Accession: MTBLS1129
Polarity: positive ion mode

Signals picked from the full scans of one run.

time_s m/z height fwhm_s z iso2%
244 612.383 4.7e4 2 - -
244 776.200 3.4e4 1 2 -
244 522.158 3.3e4 2 - -
244 522.478 3.2e4 2 3 -
244 626.562 3.2e4 1 - -
244 618.957 3.2e4 1 1 -
244 518.983 3.1e4 1 - -
244 625.558 3.0e4 1 - -
244 607.171 2.9e4 2 - -
244 615.974 2.6e4 2 - -
244 623.161 2.5e4 2 - -
244 521.327 2.4e4 1 - -
244 614.354 2.4e4 2 - -
244 767.224 2.2e4 1 - -
244 623.957 2.1e4 2 - -
245 623.574 5.7e4 2 - -
245 623.359 5.1e4 2 1 -
245 520.822 5.0e4 2 3 -
245 621.189 4.8e4 2 - -
245 527.671 4.7e4 2 - -
245 634.366 3.7e4 2 - -
245 776.446 3.3e4 2 - -
245 766.971 3.2e4 4 - -
245 634.165 3.2e4 1 - -
245 774.699 2.5e4 1 - -
245 774.948 2.5e4 2 - -
245 517.503 2.2e4 1 - -
245 520.505 2.1e4 2 - -
245 784.719 6.6e4 2 - -
245 525.492 5.7e4 2 - -
245 627.187 5.6e4 2 - -
245 527.509 5.1e4 2 - -
245 525.322 5.0e4 2 3 -
245 629.997 4.5e4 1 - -
245 639.793 4.4e4 1 - -
245 632.162 4.2e4 2 - -
245 534.678 4.1e4 2 3 -
245 517.987 3.8e4 2 3 -
245 632.563 3.7e4 2 - -
245 529.817 3.4e4 2 3 -
245 635.367 3.3e4 2 - -
245 787.457 3.2e4 2 - -
245 526.657 3.1e4 2 - -
245 787.206 2.9e4 2 - -
245 524.505 2.7e4 1 2 -
245 644.170 2.7e4 2 - -
245 627.761 2.6e4 1 - -
245 632.764 2.5e4 2 - -
245 527.333 2.5e4 2 - -
245 531.158 2.3e4 2 - -
245 527.147 2.2e4 1 - -
245 631.961 1.9e4 2 - -
245 536.329 6.7e4 2 3 -
245 640.592 6.6e4 2 - -
245 532.828 6.4e4 2 1 -
245 543.337 5.9e4 2 3 -
245 794.983 5.7e4 2 - -
245 529.987 5.6e4 2 - -
245 537.322 5.6e4 1 3 -
245 795.721 5.3e4 2 - -
245 641.182 5.3e4 2 - -
245 635.989 5.3e4 2 - -
245 533.657 5.3e4 2 - -
245 640.969 5.1e4 2 - -
245 627.986 5.1e4 2 - -
245 532.012 5.0e4 1 - -
245 795.971 4.5e4 2 - -
245 648.600 4.0e4 2 - -
245 533.488 3.5e4 1 3 -
245 641.570 3.0e4 2 - -
245 642.972 2.9e4 1 - -
245 633.783 2.9e4 2 - -
245 520.653 2.8e4 2 - -
245 643.168 2.7e4 1 - -
245 798.716 2.4e4 1 - -
245 636.366 2.4e4 1 - -
246 643.804 6.6e4 1 - -
246 644.594 5.8e4 2 - -
246 537.154 5.5e4 2 2 -
246 542.017 5.5e4 2 2 -
246 649.978 5.4e4 2 - -
246 638.800 4.8e4 2 - -
246 541.163 4.7e4 2 - -
246 544.830 4.6e4 2 - -
246 539.174 4.3e4 2 3 -
246 650.174 3.9e4 2 - -
246 540.497 3.4e4 1 - -
246 540.660 3.2e4 1 3 -
246 651.974 3.1e4 2 - -
246 554.321 3.0e4 2 - -
246 660.198 2.6e4 2 - -
246 645.370 2.5e4 2 - -
246 535.332 2.4e4 2 - -
246 652.979 2.4e4 2 - -
246 807.965 2.2e4 1 - -
246 653.396 6.4e4 2 - -
246 551.998 6.2e4 2 - -
246 815.762 6.2e4 2 - -
246 551.507 5.7e4 2 - -
246 647.606 5.6e4 2 - -
246 540.001 5.5e4 2 3 -
246 817.001 5.1e4 2 - -
246 658.783 4.9e4 2 - -
246 657.403 4.8e4 2 - -
246 549.346 4.6e4 2 - -
246 542.664 4.4e4 2 - -
246 653.600 4.2e4 2 - -
246 645.795 4.2e4 1 - -
246 642.190 4.0e4 2 - -
246 806.485 3.9e4 2 2 -
246 817.485 3.8e4 2 2 -
246 538.159 3.7e4 2 - -
246 660.785 3.5e4 1 - -
246 660.585 3.1e4 2 - -
246 811.000 2.8e4 2 2 -
246 541.656 2.6e4 2 - -
246 658.383 2.6e4 2 - -
246 552.315 2.2e4 1 - -
246 555.315 2.0e4 1 - -
246 662.206 5.9e4 2 - -
246 548.162 5.4e4 2 3 -
246 828.741 4.8e4 2 - -
246 817.742 4.7e4 2 - -
246 658.583 4.6e4 2 - -
246 645.596 4.4e4 2 - -
246 658.982 4.3e4 2 - -
246 546.520 3.8e4 2 2 -
246 661.985 3.8e4 2 - -
246 548.335 3.7e4 2 - -
246 669.588 3.4e4 1 - -
246 668.990 3.0e4 1 - -
246 670.587 2.5e4 2 - -
246 831.486 2.4e4 1 - -
246 667.984 2.1e4 1 - -
247 826.015 6.5e4 2 - -
247 559.338 6.2e4 1 - -
247 667.387 6.1e4 2 - -
247 661.414 6.0e4 2 - -
247 827.255 6.0e4 2 2 -
247 667.789 5.7e4 1 - -
247 826.770 5.7e4 2 - -
247 559.503 5.7e4 2 - -
247 671.007 5.5e4 2 - -
247 667.007 5.1e4 2 - -
247 665.218 5.1e4 2 - -
247 562.527 4.9e4 2 - -
247 662.405 4.8e4 1 - -
247 561.181 4.7e4 2 2 -
247 675.012 4.1e4 1 - -
247 654.601 3.9e4 1 - -
247 670.790 3.7e4 2 - -
247 562.673 3.4e4 2 3 -
247 828.991 3.4e4 1 - -
247 651.198 3.3e4 1 - -
247 555.505 3.2e4 1 - -
247 552.664 2.8e4 1 - -
247 651.392 2.4e4 2 - -
247 568.327 2.4e4 1 - -
247 563.322 2.0e4 2 - -
247 679.024 6.6e4 1 - -
247 838.262 6.1e4 2 2 -
247 837.017 6.1e4 2 2 -
247 667.588 5.6e4 2 - -
247 676.393 5.3e4 2 1 -
247 566.504 5.2e4 2 - -
247 839.752 4.2e4 2 - -
247 676.190 4.0e4 2 - -
247 676.590 3.8e4 2 - -
247 575.677 3.6e4 2 - -
247 563.665 3.0e4 2 - -
247 557.346 3.0e4 2 - -
247 553.665 2.5e4 2 - -
247 570.348 6.6e4 2 - -
247 569.030 6.4e4 2 1 -
247 566.845 6.2e4 1 - -
247 573.687 6.0e4 1 - -
247 678.821 5.6e4 2 - -
247 572.036 5.5e4 3 - -
247 568.532 5.5e4 2 - -
247 848.026 5.2e4 2 1 85
247 567.674 5.0e4 2 2 -
247 679.813 4.7e4 2 - -
247 685.199 4.4e4 2 - -
247 583.837 4.3e4 2 - -
247 850.755 4.2e4 2 - -
247 560.343 4.1e4 5 - -
247 577.332 3.9e4 2 - -
247 682.826 3.8e4 2 - -
247 679.595 3.4e4 2 - -
247 685.395 3.4e4 1 - -
247 767.469 3.3e4 8 - -
247 574.327 3.1e4 1 2 -
247 578.332 2.9e4 2 - -
247 567.324 2.6e4 1 - -
247 570.827 2.5e4 1 - -
247 680.395 2.2e4 2 - -
247 494.303 2.1e4 4 - -
248 692.821 6.5e4 2 - -
248 687.625 5.9e4 2 - -
248 859.033 4.8e4 2 2 -
248 687.827 4.8e4 2 - -
248 571.179 4.1e4 2 - -
248 691.633 4.0e4 2 - -
248 694.000 3.3e4 2 - -
248 861.764 3.3e4 1 - -
248 684.993 3.1e4 1 - -
248 693.799 3.0e4 1 - -
248 855.522 2.5e4 5 - -
248 581.835 2.5e4 1 - -
248 585.188 6.4e4 2 - -
248 871.776 5.8e4 2 1 -
248 583.194 5.7e4 2 - -
248 588.522 5.7e4 2 - -
248 584.686 5.3e4 2 - -
248 696.432 5.3e4 2 - -
248 696.632 4.9e4 1 - -
248 590.190 4.7e4 2 - -
248 582.355 4.6e4 2 3 -
248 584.835 3.8e4 2 2 -
248 697.424 3.7e4 2 - -
248 177.112 3.7e4 8 - -
248 701.430 3.6e4 3 - -
248 575.035 3.4e4 1 - -
248 702.609 3.3e4 1 - -
248 133.085 2.8e4 7 - -
248 686.397 2.7e4 1 - -
248 309.191 2.4e4 7 - -
248 595.692 6.6e4 1 3 -
248 591.046 6.5e4 2 - -
248 882.536 5.8e4 2 2 -
248 592.191 5.6e4 2 3 -
248 595.842 5.4e4 2 2 -
248 705.234 5.0e4 2 1 -
248 590.550 4.8e4 1 - -
248 591.189 4.8e4 2 - -
248 604.701 4.7e4 2 2 -
248 881.044 4.7e4 1 2 -
248 592.361 4.6e4 2 - -
248 709.242 4.0e4 2 - -
248 700.437 3.5e4 2 - -
248 711.413 3.3e4 2 - -
248 706.411 3.0e4 1 - -
248 503.308 2.9e4 8 - -
248 582.538 2.8e4 1 - -
248 702.407 2.5e4 2 - -
248 199.126 2.4e4 7 - -
248 893.542 6.3e4 2 - -
248 719.237 5.6e4 2 - -
248 597.692 4.8e4 2 - -
248 718.052 4.5e4 2 - -
248 714.044 4.4e4 1 - -
248 893.292 4.1e4 2 2 -
248 714.437 3.7e4 3 - -
248 593.187 3.6e4 1 - -
248 892.048 3.6e4 2 - -
248 894.043 3.2e4 2 - -
248 613.852 3.0e4 2 - -
248 516.318 2.7e4 4 - -
249 726.661 6.4e4 2 - -
249 903.561 6.1e4 2 1 -
249 727.647 6.1e4 2 - -
249 610.855 5.0e4 2 - -
249 728.042 4.3e4 2 - -
249 606.554 4.3e4 2 - -
249 265.163 4.0e4 4 - -
249 600.050 3.7e4 2 - -
249 723.048 3.7e4 2 - -
249 243.152 3.6e4 6 - -
249 599.867 3.6e4 2 - -
249 723.444 3.6e4 3 - -
249 904.303 3.4e4 1 2 -
249 626.879 3.2e4 3 - -
249 679.415 3.0e4 6 - -
249 606.847 2.9e4 2 - -
249 726.851 2.9e4 2 - -
249 721.421 2.9e4 1 - -
249 736.650 2.7e4 1 - -
249 720.619 2.5e4 1 - -
249 613.058 6.5e4 2 - -
249 735.851 6.5e4 2 1 -
249 914.568 6.4e4 2 - -
249 914.315 5.6e4 2 2 -
249 613.203 5.4e4 2 3 -
249 221.138 4.7e4 7 - -
249 531.610 4.7e4 2 - -
249 611.705 4.6e4 2 2 -
249 726.056 4.6e4 1 - -
249 734.859 4.4e4 2 - -
249 531.758 4.4e4 2 - -
249 604.191 3.8e4 2 - -
249 617.854 3.7e4 2 - -
249 728.640 3.3e4 1 - -
249 740.458 3.2e4 1 - -
249 621.358 3.2e4 2 - -
249 767.461 2.9e4 3 - -
249 729.423 2.8e4 1 - -
249 530.760 2.7e4 2 - -
249 621.063 6.4e4 2 1 -
249 735.459 6.0e4 2 - -
249 744.660 5.8e4 2 - -
249 745.255 5.6e4 2 - -
249 621.706 5.5e4 2 - -
249 925.570 5.3e4 2 - -
249 619.208 5.2e4 2 2 -
249 745.845 4.9e4 2 - -
249 915.552 4.8e4 2 - -
249 915.802 4.7e4 2 - -
249 926.812 4.2e4 2 - -
249 612.561 4.0e4 2 - -
249 926.561 3.9e4 2 - -
249 537.190 3.9e4 1 - -
249 626.362 3.6e4 2 - -
249 627.863 3.5e4 2 - -
249 634.217 3.4e4 2 - -
249 538.329 3.4e4 6 - -
249 619.860 3.4e4 2 - -
249 925.068 2.5e4 1 - -
250 753.465 6.7e4 2 - -
250 620.879 6.1e4 2 3 -
250 753.071 5.9e4 2 - -
250 744.264 5.8e4 2 - -
250 925.322 5.4e4 2 - -
250 754.655 5.4e4 2 - -
250 627.219 5.3e4 2 - -
250 936.577 5.2e4 2 - -
250 538.610 4.9e4 2 - -
250 754.061 4.9e4 2 - -
250 629.218 4.8e4 2 - -
250 627.388 4.8e4 2 - -
250 936.327 4.7e4 2 2 -
250 543.483 4.7e4 2 - -
250 544.338 4.6e4 2 - -
250 614.542 4.1e4 2 - -
250 752.468 4.0e4 2 - -
250 538.044 4.0e4 2 - -
250 743.664 4.0e4 1 - -
250 937.565 4.0e4 2 - -
250 543.771 3.8e4 1 - -
250 635.866 3.6e4 2 2 -
250 544.479 3.6e4 2 - -
250 534.757 3.5e4 2 - -
250 541.753 3.4e4 1 - -
250 745.652 3.3e4 2 - -
250 632.547 3.3e4 2 - -
250 619.060 3.1e4 1 - -
250 547.481 3.0e4 2 - -
250 538.459 3.0e4 1 - -
250 753.270 2.8e4 1 - -
250 745.456 2.7e4 2 - -
250 628.861 2.6e4 1 2 -
250 534.610 2.5e4 1 - -
250 758.467 2.4e4 1 - -
250 549.920 6.3e4 2 - -
250 550.623 6.2e4 2 - -
250 632.714 6.1e4 2 - -
250 638.074 5.9e4 3 - -
250 635.387 5.6e4 4 3 -
250 550.479 5.6e4 2 - -
250 639.557 5.5e4 2 2 -
250 642.231 5.5e4 2 2 -
250 754.857 5.1e4 2 - -
250 762.871 5.0e4 2 - -
250 762.269 4.9e4 2 - -
250 550.336 4.8e4 2 - -
250 543.622 4.5e4 2 - -
250 635.075 4.4e4 2 - -
250 623.389 4.4e4 2 - -
250 628.055 4.3e4 1 - -
250 635.213 4.2e4 2 3 -
250 947.587 4.0e4 2 - -
250 544.900 3.9e4 2 - -
250 948.823 3.6e4 2 - -
250 948.573 3.4e4 2 - -
250 629.051 3.4e4 2 - -
250 544.050 3.2e4 1 - -
250 937.318 2.6e4 1 2 -
250 556.774 6.4e4 3 - -
250 637.902 6.1e4 2 3 -
250 556.912 6.1e4 2 - -
250 771.273 6.0e4 2 - -
250 556.206 5.4e4 2 - -
250 771.474 5.4e4 2 - -
250 761.879 5.0e4 2 - -
250 553.776 4.6e4 2 - -
250 553.626 4.6e4 2 - -
250 649.734 4.5e4 2 - -
250 646.397 4.5e4 2 2 -
250 557.622 4.4e4 2 - -
250 771.074 4.4e4 2 - -
250 642.078 4.1e4 2 - -
250 947.334 4.1e4 2 2 -
250 557.055 4.1e4 2 - -
250 772.263 3.9e4 2 - -
250 641.222 3.9e4 2 - -
250 637.400 3.8e4 2 - -
250 647.374 3.4e4 2 - -
250 551.193 3.4e4 2 - -
250 551.337 3.3e4 1 - -
250 636.215 3.3e4 1 2 -
250 556.347 3.3e4 2 - -
